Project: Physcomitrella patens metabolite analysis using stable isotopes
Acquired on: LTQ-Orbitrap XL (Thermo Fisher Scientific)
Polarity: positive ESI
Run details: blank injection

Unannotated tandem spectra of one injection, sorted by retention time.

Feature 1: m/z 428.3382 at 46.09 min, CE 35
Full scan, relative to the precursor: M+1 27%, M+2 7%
(341.1184 62)
(387.1678 1000)
(404.6843 513)

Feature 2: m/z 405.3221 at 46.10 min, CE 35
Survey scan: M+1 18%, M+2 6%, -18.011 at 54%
(136.9760 156)
(154.8820 390)
(201.1270 111)
(209.0529 145)
(251.0986 102)
(280.8914 102)
(335.3737 98)
(343.3546 106)
(345.3452 111)
(374.0065 199)
(377.0772 232)
(386.8366 1000)
(388.2915 409)
(395.9427 98)

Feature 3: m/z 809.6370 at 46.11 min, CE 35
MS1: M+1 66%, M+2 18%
(356.2849 417)
(369.7269 388)
(373.7909 733)
(482.4487 622)
(536.4131 137)
(566.5178 474)
(624.4244 430)
(698.3167 1000)
(701.3262 373)
(770.2543 165)
(777.9169 371)
(798.3987 885)

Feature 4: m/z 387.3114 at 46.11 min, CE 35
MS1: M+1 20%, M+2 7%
(119.0824 124)
(133.0511 124)
(135.0977 1000)
(151.0721 158)

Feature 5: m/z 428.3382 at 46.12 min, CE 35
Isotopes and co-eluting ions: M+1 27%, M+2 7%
(341.0330 1000)
(358.8405 115)
(387.1984 229)
(388.2683 245)
(404.9507 172)
(405.7851 83)
(411.4310 94)

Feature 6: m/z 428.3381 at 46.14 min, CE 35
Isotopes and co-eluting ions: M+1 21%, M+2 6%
(341.1322 53)
(387.2177 1000)
(403.8590 82)
(404.7207 519)

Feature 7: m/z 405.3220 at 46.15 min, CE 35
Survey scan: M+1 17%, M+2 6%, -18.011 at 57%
(155.1760 44)
(237.1198 50)
(286.2548 45)
(321.2971 92)
(326.8770 67)
(334.7916 40)
(344.9746 63)
(347.2682 92)
(363.4219 142)
(365.2437 64)
(377.0843 48)
(387.1734 1000)
(388.3138 313)
(395.7365 241)

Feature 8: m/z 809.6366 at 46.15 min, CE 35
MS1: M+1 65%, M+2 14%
(305.3042 266)
(322.8900 182)
(404.1075 326)
(409.1027 159)
(462.1484 323)
(573.5151 332)
(649.3271 257)
(657.9645 327)
(661.5231 508)
(680.5499 276)
(743.2613 218)
(750.6445 1000)
(756.6302 383)
(792.1053 293)

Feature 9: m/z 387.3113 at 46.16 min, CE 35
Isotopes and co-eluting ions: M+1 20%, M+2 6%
(119.0359 126)
(133.1030 115)
(135.0521 1000)
(151.0287 158)

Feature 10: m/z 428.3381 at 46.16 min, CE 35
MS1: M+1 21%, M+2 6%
(341.0811 1000)
(358.1321 60)
(383.3434 57)
(387.2484 99)
(388.3011 307)
(405.7149 124)
(411.0533 95)

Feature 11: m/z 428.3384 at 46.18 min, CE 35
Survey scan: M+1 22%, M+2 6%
(341.1458 48)
(387.3125 1000)
(403.6590 43)
(404.6842 516)

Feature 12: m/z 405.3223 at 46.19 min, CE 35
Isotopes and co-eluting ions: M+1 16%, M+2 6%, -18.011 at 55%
(155.0714 41)
(266.8991 61)
(333.1161 50)
(347.0867 61)
(349.1768 54)
(359.0630 48)
(359.9565 64)
(387.2262 1000)
(388.4521 239)
(396.2090 66)

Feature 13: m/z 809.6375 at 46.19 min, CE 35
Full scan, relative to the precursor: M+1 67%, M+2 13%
(283.0627 167)
(339.2331 253)
(403.1218 1000)
(435.1210 650)
(536.0135 699)
(539.3644 611)
(554.4338 381)
(670.6613 166)
(687.7299 187)
(707.7007 193)
(729.3218 472)
(747.2138 401)
(774.1718 378)
(792.2175 397)

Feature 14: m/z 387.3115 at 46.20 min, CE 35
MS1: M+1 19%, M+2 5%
(119.0483 139)
(133.0515 122)
(135.0747 1000)
(151.0700 157)

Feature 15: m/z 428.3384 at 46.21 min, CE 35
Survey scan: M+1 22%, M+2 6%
(341.0317 1000)
(358.3842 116)
(383.4693 47)
(387.2342 158)
(388.2942 259)
(404.0008 42)
(404.9520 94)
(405.9324 74)
(411.3090 61)

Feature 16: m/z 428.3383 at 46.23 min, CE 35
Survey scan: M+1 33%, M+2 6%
(341.1496 65)
(387.2443 1000)
(403.8369 82)
(404.6576 510)

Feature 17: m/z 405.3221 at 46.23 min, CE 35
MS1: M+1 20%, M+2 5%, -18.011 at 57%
(119.0074 43)
(149.0191 48)
(154.9944 102)
(345.1545 54)
(355.7315 123)
(383.9633 44)
(387.2104 1000)
(388.2107 171)
(389.3299 76)

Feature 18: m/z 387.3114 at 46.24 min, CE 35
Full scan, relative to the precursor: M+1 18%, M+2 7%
(119.0687 126)
(133.0936 121)
(135.0507 1000)
(151.0362 151)

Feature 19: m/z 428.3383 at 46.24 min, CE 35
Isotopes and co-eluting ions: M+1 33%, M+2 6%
(341.1001 1000)
(383.3061 77)
(387.3595 121)
(388.3533 191)
(405.6887 113)
(411.1449 125)

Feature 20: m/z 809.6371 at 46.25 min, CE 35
(407.0309 68)
(409.2710 163)
(519.5363 160)
(529.4083 170)
(559.7670 91)
(579.6541 174)
(613.4152 156)
(635.5775 161)
(708.4140 253)
(726.7839 697)
(765.4745 293)
(776.9667 169)
(793.2100 1000)

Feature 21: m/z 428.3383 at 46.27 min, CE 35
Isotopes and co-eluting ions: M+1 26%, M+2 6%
(341.1462 104)
(387.2088 1000)

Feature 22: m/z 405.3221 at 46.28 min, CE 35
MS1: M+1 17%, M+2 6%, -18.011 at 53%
(123.0530 49)
(173.0511 44)
(245.2016 49)
(251.1839 51)
(257.9933 64)
(261.3162 40)
(291.2460 61)
(299.0702 43)
(303.1556 62)
(327.3844 43)
(329.6999 49)
(356.1590 47)
(387.2876 1000)
(388.3226 148)

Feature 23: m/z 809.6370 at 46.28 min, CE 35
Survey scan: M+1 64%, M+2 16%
(466.4596 533)
(500.3019 379)
(509.2919 603)
(510.4430 435)
(623.3508 204)
(624.3312 157)
(652.4935 581)
(690.0989 451)
(728.5960 239)
(743.3062 497)
(749.4277 448)
(750.7302 988)
(765.6143 388)
(793.1669 1000)

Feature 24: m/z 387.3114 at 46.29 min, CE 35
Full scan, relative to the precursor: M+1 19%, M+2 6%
(119.0599 129)
(133.0583 125)
(135.0511 1000)
(151.1066 152)

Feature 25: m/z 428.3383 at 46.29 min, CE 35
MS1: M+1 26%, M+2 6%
(341.0197 1000)
(383.2245 56)
(387.2815 77)
(388.2948 141)
(405.7374 60)
(411.0925 130)

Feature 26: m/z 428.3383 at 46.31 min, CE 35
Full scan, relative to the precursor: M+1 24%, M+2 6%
(341.0894 61)
(387.2434 1000)
(403.9387 59)
(404.6842 512)

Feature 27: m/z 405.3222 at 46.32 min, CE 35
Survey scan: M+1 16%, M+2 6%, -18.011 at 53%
(155.1080 168)
(203.1331 77)
(249.9114 63)
(253.1564 59)
(279.1841 93)
(291.1352 72)
(342.1545 217)
(349.4218 76)
(356.1282 107)
(364.3475 51)
(371.2263 168)
(387.2493 1000)
(388.2737 247)
(396.1523 87)

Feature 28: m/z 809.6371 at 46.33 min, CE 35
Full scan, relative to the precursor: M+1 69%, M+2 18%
(449.3619 363)
(458.3092 337)
(459.7844 243)
(512.6747 392)
(595.4662 330)
(607.1256 236)
(645.5317 632)
(664.8004 248)
(675.4580 398)
(694.2250 268)
(724.3246 476)
(778.3160 478)
(783.1232 433)
(791.7171 1000)

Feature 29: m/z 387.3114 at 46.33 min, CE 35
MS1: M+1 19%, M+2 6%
(119.0558 135)
(133.0461 120)
(135.0508 1000)
(151.0400 165)

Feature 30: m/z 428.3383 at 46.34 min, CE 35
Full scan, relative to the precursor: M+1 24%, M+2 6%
(341.0667 1000)
(357.9887 86)
(358.7526 77)
(383.3071 45)
(387.2795 188)
(388.2927 254)
(405.4378 97)
(411.3005 83)
